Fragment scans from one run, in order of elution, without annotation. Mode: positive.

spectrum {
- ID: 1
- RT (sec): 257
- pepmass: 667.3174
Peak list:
665.3784: 606 / 664.2917: 546 / 482.7791: 470 / 454.1142: 529 / 433.2792: 563 / 433.2076: 999
402.0984: 606 / 391.0261: 478 / 389.1810: 563 / 368.2075: 521 / 324.1690: 461 / 267.0485: 555
266.0845: 487 / 219.1187: 495 / 217.1398: 461 / 217.1094: 956 / 203.0770: 470 / 173.0810: 598
167.0697: 478 / 149.0983: 461 / 129.0686: 555 / 97.0634: 470
}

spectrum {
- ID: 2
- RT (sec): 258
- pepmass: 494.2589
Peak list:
494.2574: 746 / 488.1797: 387 / 478.2386: 492 / 477.3128: 408 / 477.2357: 999 / 461.2963: 506
459.2499: 605 / 442.2489: 542 / 441.2645: 443 / 413.1110: 415 / 389.1884: 401 / 365.1620: 387
345.1546: 443 / 331.1870: 471 / 325.1478: 443 / 267.0906: 380 / 245.1419: 506 / 175.0723: 450
173.0820: 732 / 171.0996: 457 / 155.0705: 957 / 147.0855: 373
}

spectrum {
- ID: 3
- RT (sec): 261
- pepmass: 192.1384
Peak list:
192.1407: 999 / 183.0952: 94 / 172.0265: 60 / 154.9660: 46 / 152.9312: 22 / 149.0206: 61
141.0703: 49 / 133.9285: 49 / 124.8708: 79 / 120.9370: 63 / 120.1447: 25 / 120.0510: 56
119.0497: 329 / 114.0955: 60 / 105.9623: 64
}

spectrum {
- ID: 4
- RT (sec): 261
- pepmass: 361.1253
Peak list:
361.1273: 999 / 359.1733: 371 / 359.1281: 412 / 347.2407: 378 / 347.1036: 472 / 327.2841: 344
316.0889: 513 / 251.1562: 405 / 240.1274: 351 / 231.0927: 358 / 217.0870: 446 / 201.0733: 358
173.0737: 358 / 163.0864: 533 / 141.0962: 385 / 125.0977: 405 / 112.1019: 466 / 111.0792: 459
105.0353: 378 / 97.0692: 317 / 83.0893: 554 / 82.0759: 412
}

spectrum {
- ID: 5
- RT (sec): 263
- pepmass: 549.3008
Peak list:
549.2939: 999 / 547.3226: 699 / 533.1639: 649 / 532.2095: 637 / 527.5055: 612 / 526.9805: 687
464.1452: 637 / 419.2183: 799 / 399.0227: 874 / 245.1375: 637 / 229.1746: 649 / 225.1269: 587
219.1362: 624 / 213.1334: 737 / 212.1015: 599 / 209.0810: 599 / 207.0709: 624 / 187.1143: 974
172.1230: 774 / 167.0671: 587 / 163.0776: 874 / 137.0569: 624
}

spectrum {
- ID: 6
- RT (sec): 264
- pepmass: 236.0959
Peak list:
227.0578: 265 / 222.1451: 315 / 219.1567: 254 / 219.0949: 221 / 218.1466: 999 / 200.1356: 215
191.0340: 204 / 190.1859: 121 / 180.0201: 182 / 155.0922: 226 / 154.0937: 248 / 133.0877: 287
126.0987: 348 / 125.0952: 696 / 116.0274: 243 / 108.0991: 243
}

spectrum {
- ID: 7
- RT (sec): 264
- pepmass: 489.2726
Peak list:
489.2737: 414 / 473.2560: 464 / 471.2542: 385 / 469.1498: 606 / 453.2543: 400 / 321.0740: 528
301.1698: 935 / 261.0946: 528 / 261.0414: 785 / 246.1419: 478 / 245.1411: 999 / 227.1259: 949
200.0204: 514 / 192.0051: 392 / 181.1234: 435 / 173.0815: 400 / 171.1061: 799 / 169.1031: 407
163.0750: 464 / 135.0812: 400 / 133.0579: 585 / 97.0986: 371
}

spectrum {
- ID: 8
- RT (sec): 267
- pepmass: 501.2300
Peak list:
501.2317: 999 / 485.3113: 169 / 483.2814: 152 / 467.2555: 234 / 463.2934: 225 / 451.7406: 175
431.3199: 135 / 424.3298: 163 / 419.2469: 163 / 342.2431: 163 / 311.2269: 141 / 233.1644: 186
231.1410: 163 / 231.0262: 135 / 211.1356: 189 / 193.1584: 160 / 175.0696: 166 / 169.0256: 183
163.0700: 144 / 149.1298: 135 / 111.0792: 127 / 89.0605: 203
}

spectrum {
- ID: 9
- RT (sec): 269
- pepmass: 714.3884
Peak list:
714.3893: 999 / 685.3450: 254 / 677.3494: 216 / 609.3132: 273 / 477.2343: 399 / 434.1320: 273
433.2088: 235 / 345.1552: 216 / 275.0800: 209 / 262.1430: 311 / 261.1430: 243 / 218.1134: 441
218.0782: 247 / 217.1036: 323 / 207.0595: 198 / 200.1020: 247 / 177.1042: 235 / 162.0689: 201
155.0724: 300 / 147.1145: 270 / 111.0415: 254 / 89.0586: 254
}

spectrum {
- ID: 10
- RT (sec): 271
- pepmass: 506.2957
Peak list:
504.2876: 712 / 497.7041: 657 / 491.3383: 555 / 489.2870: 546 / 471.2606: 999 / 358.1229: 592
311.2513: 684 / 301.1609: 518 / 284.1579: 546 / 283.1591: 555 / 280.0777: 500 / 263.1609: 546
249.2099: 601 / 245.1531: 527 / 241.0462: 583 / 227.1238: 823 / 213.1102: 490 / 209.1184: 481
189.1128: 629 / 163.1106: 481 / 123.0404: 527 / 107.0846: 583
}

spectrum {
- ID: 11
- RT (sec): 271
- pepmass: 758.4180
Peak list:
758.4112: 999 / 617.2536: 162 / 550.3341: 168 / 548.2841: 162 / 523.2632: 153 / 521.2595: 354
477.2156: 168 / 458.6538: 153 / 439.1372: 168 / 419.1653: 206 / 409.2089: 159 / 353.9143: 209
261.1376: 304 / 237.1425: 177 / 219.1097: 180 / 217.1169: 315 / 207.0594: 203 / 199.0948: 159
163.0801: 192 / 155.0743: 168 / 105.0699: 153 / 95.0488: 171
}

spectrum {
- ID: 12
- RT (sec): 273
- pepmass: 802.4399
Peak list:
802.4446: 999 / 792.0153: 233 / 719.3815: 229 / 667.3844: 220 / 585.3611: 220 / 471.1869: 250
441.1808: 241 / 434.2240: 216 / 415.2123: 216 / 405.1254: 279 / 332.1752: 220 / 309.1785: 245
261.1358: 466 / 243.1527: 233 / 233.1218: 271 / 218.1250: 258 / 181.0860: 254 / 178.0889: 224
175.0880: 220 / 117.0855: 224 / 100.0850: 258 / 76.0354: 318
}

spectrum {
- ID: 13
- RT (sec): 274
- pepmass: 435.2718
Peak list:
433.2830: 532 / 433.2533: 458 / 402.2695: 495 / 401.2694: 678 / 399.2354: 999 / 341.1846: 449
332.9329: 532 / 321.2308: 486 / 269.0695: 532 / 255.1573: 477 / 251.1278: 495 / 243.1586: 477
237.1578: 513 / 231.1530: 486 / 227.1365: 614 / 213.1101: 532 / 172.1125: 440 / 170.1258: 449
157.0966: 440 / 133.0992: 467 / 121.1032: 440 / 101.0020: 596
}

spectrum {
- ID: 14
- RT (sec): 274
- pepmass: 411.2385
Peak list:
411.2357: 999 / 409.2209: 430 / 393.1790: 500 / 379.2443: 438 / 375.2095: 508 / 370.1974: 456
301.2257: 412 / 298.8875: 605 / 251.0302: 447 / 248.1941: 421 / 244.1053: 508 / 243.1713: 587
233.2220: 526 / 215.0356: 473 / 193.0810: 394 / 188.1245: 394 / 177.1167: 535 / 163.1512: 526
161.0606: 622 / 155.0997: 736 / 135.0812: 456 / 133.0878: 517
}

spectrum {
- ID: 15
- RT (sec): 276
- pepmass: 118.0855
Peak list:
118.0856: 999 / 113.9618: 148
}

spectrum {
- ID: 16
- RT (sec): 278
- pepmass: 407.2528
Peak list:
407.2512: 999 / 405.2499: 243 / 371.3078: 198 / 346.1269: 167 / 311.1745: 186 / 289.1901: 198
284.1381: 251 / 279.0376: 213 / 260.2508: 235 / 253.1515: 213 / 251.2069: 209 / 243.9006: 179
229.1387: 198 / 192.2038: 179 / 171.1439: 179 / 170.9619: 209 / 161.0936: 160 / 159.1215: 171
137.0966: 182 / 111.0793: 175 / 107.0868: 228 / 101.9292: 160
}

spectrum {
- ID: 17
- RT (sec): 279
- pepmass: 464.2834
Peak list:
462.2928: 602 / 429.2518: 657 / 350.1400: 438 / 331.1762: 404 / 320.9247: 424 / 297.1378: 376
284.6844: 356 / 284.2016: 397 / 247.1400: 376 / 245.1372: 602 / 241.1452: 999 / 227.1253: 773
226.9801: 431 / 217.1456: 595 / 203.1261: 554 / 197.0821: 486 / 163.1259: 349 / 141.0892: 383
140.0691: 410 / 125.0931: 417 / 121.0989: 452 / 87.0960: 479
}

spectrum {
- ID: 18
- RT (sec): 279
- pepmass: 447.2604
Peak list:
429.2417: 999 / 414.2707: 719 / 413.2582: 797 / 389.2277: 584 / 346.1674: 685 / 345.1732: 808
340.1538: 696 / 321.1598: 618 / 282.1610: 618 / 274.1642: 640 / 245.1937: 685 / 241.1418: 606
227.1250: 640 / 221.1538: 606 / 198.8975: 618 / 190.1148: 606 / 189.1129: 999 / 185.1210: 584
147.0663: 685 / 135.1160: 730 / 133.0651: 909 / 125.0331: 662
}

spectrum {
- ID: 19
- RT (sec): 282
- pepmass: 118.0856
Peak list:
118.0880: 999 / 99.0041: 194 / 96.9929: 105
}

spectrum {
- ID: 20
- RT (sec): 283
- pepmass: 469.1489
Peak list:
469.1462: 999 / 467.2701: 321 / 466.2332: 179 / 453.2459: 154 / 436.2799: 191 / 433.1837: 148
415.2713: 194 / 369.1730: 163 / 349.2067: 179 / 317.1429: 170 / 309.1366: 170 / 285.0634: 182
266.9801: 154 / 225.1508: 160 / 209.1213: 204 / 197.1155: 210 / 182.1281: 160 / 177.1643: 179
129.0572: 154 / 123.0845: 219 / 105.0740: 151 / 95.0875: 219
}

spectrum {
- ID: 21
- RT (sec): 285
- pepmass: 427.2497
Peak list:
427.2492: 999 / 411.2466: 284 / 399.2502: 306 / 393.2740: 317 / 382.2437: 420 / 380.2789: 371
377.2596: 317 / 373.2562: 289 / 369.2306: 295 / 320.1880: 300 / 296.1891: 338 / 291.1982: 306
253.1894: 382 / 222.1216: 289 / 221.1243: 317 / 187.1117: 398 / 162.0942: 388 / 153.0985: 410
139.0799: 382 / 121.0989: 388 / 109.8569: 289 / 98.8737: 338
}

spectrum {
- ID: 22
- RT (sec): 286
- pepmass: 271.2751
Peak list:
271.2787: 906 / 254.2479: 573 / 253.1862: 426 / 253.1356: 465 / 253.0692: 248 / 252.1466: 279
241.2347: 155 / 240.2359: 999 / 225.1091: 434 / 195.1306: 294 / 177.0956: 318 / 155.1419: 318
137.1315: 349 / 125.0953: 209 / 124.8842: 403 / 117.0727: 550 / 85.0653: 294
}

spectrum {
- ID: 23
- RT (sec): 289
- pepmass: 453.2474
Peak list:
453.2468: 999 / 451.3185: 295 / 451.2256: 271 / 451.1623: 469 / 437.1985: 235 / 434.2647: 186
433.2675: 202 / 414.8991: 186 / 407.9596: 190 / 381.1207: 235 / 372.8608: 202 / 342.2102: 239
317.1503: 182 / 283.1872: 210 / 272.8624: 194 / 255.1767: 214 / 209.1100: 214 / 183.1115: 178
177.0957: 194 / 161.1314: 206 / 114.0871: 226 / 111.0772: 255
}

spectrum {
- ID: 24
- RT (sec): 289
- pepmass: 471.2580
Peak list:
453.2505: 468 / 435.2346: 340 / 420.2043: 340 / 395.1133: 333 / 353.2307: 346 / 346.4043: 429
284.1280: 371 / 277.2142: 340 / 272.2060: 340 / 245.1418: 999 / 233.1645: 365 / 227.1250: 999
223.1361: 410 / 196.0983: 442 / 189.1704: 365 / 176.1235: 500 / 165.0920: 327 / 163.1097: 403
153.0887: 563 / 149.0607: 365 / 145.0985: 397 / 111.0478: 397
}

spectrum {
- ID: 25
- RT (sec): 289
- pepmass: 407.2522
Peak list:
407.2484: 999 / 405.2218: 267 / 405.1898: 327 / 388.2362: 304 / 359.1698: 262 / 317.0512: 212
299.1904: 235 / 293.1725: 226 / 255.2307: 244 / 249.0595: 285 / 245.1409: 313 / 245.0755: 244
241.0712: 239 / 203.0657: 207 / 179.1093: 230 / 179.0667: 313 / 155.1073: 207 / 139.0776: 272
139.0501: 746 / 138.0923: 267 / 99.0794: 239 / 97.0967: 239
}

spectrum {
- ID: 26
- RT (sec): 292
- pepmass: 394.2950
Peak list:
394.2938: 999 / 392.1396: 260 / 379.1828: 279 / 374.8481: 279 / 343.2408: 285 / 341.2315: 303
335.1096: 242 / 276.1693: 291 / 231.1413: 406 / 225.1481: 430 / 201.9766: 381 / 200.1303: 345
179.1333: 315 / 165.0946: 303 / 161.0608: 339 / 151.1126: 327 / 148.1048: 272 / 121.0399: 291
110.0696: 490 / 107.0847: 272 / 105.0721: 291 / 104.0681: 400
}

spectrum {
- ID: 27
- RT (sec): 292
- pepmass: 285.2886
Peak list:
285.2929: 999 / 269.1742: 138 / 241.2423: 233 / 240.2293: 363 / 227.0342: 109 / 205.8258: 22
203.1791: 109 / 202.0585: 189 / 194.1019: 44 / 163.1514: 182 / 153.1674: 240 / 149.8738: 131
117.0727: 200
}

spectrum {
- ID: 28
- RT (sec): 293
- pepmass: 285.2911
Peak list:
283.2574: 205 / 267.2630: 220 / 267.2077: 310 / 251.1690: 160 / 248.2069: 80 / 240.2322: 999
222.1987: 320 / 171.1361: 260 / 167.1032: 230 / 156.1091: 410 / 140.1110: 295 / 97.0654: 260
}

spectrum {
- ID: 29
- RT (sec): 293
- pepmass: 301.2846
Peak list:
285.1990: 197 / 282.2245: 401 / 255.1576: 375 / 254.2185: 318 / 241.2317: 159 / 240.9169: 89
240.2323: 999 / 239.8874: 255 / 237.2406: 108 / 197.0794: 305 / 187.1443: 363 / 167.1058: 350
165.0971: 395 / 125.0954: 223 / 109.0977: 267 / 80.9452: 331
}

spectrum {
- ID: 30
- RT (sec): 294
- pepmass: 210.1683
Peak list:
195.1266: 407 / 194.0935: 321 / 193.1170: 421 / 191.0534: 521 / 188.0892: 342 / 150.0636: 557
149.0587: 999 / 82.9445: 342 / 82.0615: 385
}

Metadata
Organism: Homo sapiens
MS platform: maXis
Study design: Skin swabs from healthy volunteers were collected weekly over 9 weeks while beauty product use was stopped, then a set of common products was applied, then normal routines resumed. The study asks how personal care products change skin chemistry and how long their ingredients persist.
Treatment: common beauty products applied
Method: C18 positive ESI, maXis Q-TOF
Time: week 5.5
Material: skin swab, Face
Clinical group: healthy
Study: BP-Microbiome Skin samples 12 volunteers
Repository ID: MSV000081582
